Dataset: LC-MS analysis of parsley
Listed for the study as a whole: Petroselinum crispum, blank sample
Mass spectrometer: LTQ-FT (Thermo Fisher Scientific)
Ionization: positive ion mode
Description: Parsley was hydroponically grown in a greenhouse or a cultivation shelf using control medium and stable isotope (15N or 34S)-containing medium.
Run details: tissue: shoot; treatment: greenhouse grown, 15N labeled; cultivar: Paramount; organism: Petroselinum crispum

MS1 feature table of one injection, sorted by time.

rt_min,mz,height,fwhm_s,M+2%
32.04,466.1551,1.2e5,23,-
32.04,368.1914,6.6e4,28,-
32.04,428.2119,3.2e4,28,-
32.04,453.1917,1.9e4,14,-
32.04,362.1800,1.9e4,28,-
32.04,445.1315,1.3e4,22,-
32.10,339.2008,8.3e4,20,-
32.10,342.1752,2.6e4,25,-
32.10,514.2489,2.5e4,17,-
32.16,413.2011,5.5e4,20,-
32.22,625.1935,1.1e5,26,-
32.22,425.1226,2.9e4,22,-
32.22,409.1499,1.8e4,17,-
32.22,620.2522,1.3e4,56,-
32.26,369.1572,1.4e5,18,-
32.26,323.1696,1.2e5,22,-
32.26,414.1967,7.1e4,18,-
32.26,404.1944,6.1e4,18,-
32.26,376.1604,3.5e4,22,-
32.26,589.2153,3.4e4,22,-
32.26,410.1655,2.6e4,30,-
32.26,341.1227,2.5e4,18,-
32.26,340.1948,1.7e4,33,-
32.26,324.1771,1.7e4,9,-
32.32,467.2096,1.3e5,22,-
32.32,624.2523,7.1e4,22,-
32.32,283.1750,6.7e4,22,-
32.32,382.2066,6.5e4,22,-
32.32,235.0944,1.3e4,22,-
32.32,307.1387,1.2e4,22,-
32.40,548.1640,9.5e4,23,-
32.40,513.1263,3.5e4,23,-
32.40,375.1277,3.2e4,30,-
32.40,522.2757,3.0e4,29,-
32.40,392.1553,2.8e4,30,-
32.40,319.1742,1.9e4,23,-
32.40,1381.1334,1.5e4,50,-
32.40,502.2539,1.5e4,22,-
32.47,411.1338,2.1e5,26,-
32.47,496.2383,1.1e5,23,-
32.47,477.1232,5.8e4,32,-
32.47,396.1858,3.2e4,26,-
32.47,481.1534,3.1e4,15,-
32.47,494.1516,3.0e4,24,-
32.47,380.1915,2.8e4,23,-
32.47,629.1634,2.7e4,23,-
32.47,623.2491,2.5e4,17,-
32.47,582.1652,2.3e4,26,-
32.47,479.2117,2.0e4,23,-
32.47,370.1718,1.6e4,23,-
32.47,363.1648,1.3e4,37,-
32.47,368.2298,1.3e4,29,-
32.54,457.2282,3.4e4,23,-
32.54,612.2521,1.3e4,38,-
32.60,284.2067,2.9e4,17,-
32.60,368.1543,2.6e4,34,-
32.65,480.2430,6.8e4,17,-
32.65,386.1653,5.6e4,34,-
32.65,395.1389,5.3e4,29,-
32.65,486.2015,4.5e4,23,-
32.65,256.1754,4.0e4,20,-
32.65,239.1487,2.1e4,23,-
32.65,476.2326,1.5e4,16,-
32.65,520.2607,1.5e4,19,-
32.65,522.1817,1.3e4,18,-
32.70,471.2399,3.1e4,21,-
32.70,435.1606,2.0e4,23,-
32.75,433.1699,5.5e4,33,-
32.75,415.1596,2.8e4,33,-
32.75,397.1489,1.8e4,30,-
32.80,209.1383,6.6e4,19,-
32.80,466.1911,3.7e4,23,-
32.80,402.2334,2.2e4,19,-
32.85,710.3592,2.0e5,16,17
32.85,207.0418,7.5e4,30,-
32.85,385.1256,7.4e4,23,-
32.85,185.1169,2.9e4,17,-
32.85,599.2154,2.7e4,17,-
32.85,432.2437,2.4e4,16,-
32.85,329.1597,1.6e4,26,-
32.85,447.0920,1.6e4,20,-
32.85,814.3710,1.5e4,16,-
32.85,592.2484,1.5e4,27,-
32.85,167.1066,1.3e4,13,-
32.89,468.2071,1.9e5,33,-
32.89,611.1605,1.3e5,17,-
32.89,498.2502,8.4e4,19,-
32.89,509.2235,4.1e4,13,-
32.89,392.2281,3.5e4,20,-
32.89,731.2934,3.3e4,17,-
32.89,746.2451,2.7e4,13,-
32.89,545.2214,1.7e4,14,-
32.92,724.3012,1.1e5,17,-
32.92,525.2170,7.9e4,23,-
32.92,715.3126,5.0e4,17,-
32.92,542.2438,4.8e4,27,-
32.92,354.1759,2.6e4,27,-
32.92,1381.1888,1.6e4,48,-
32.92,489.1374,1.2e4,20,-
32.97,591.2444,6.6e4,23,-
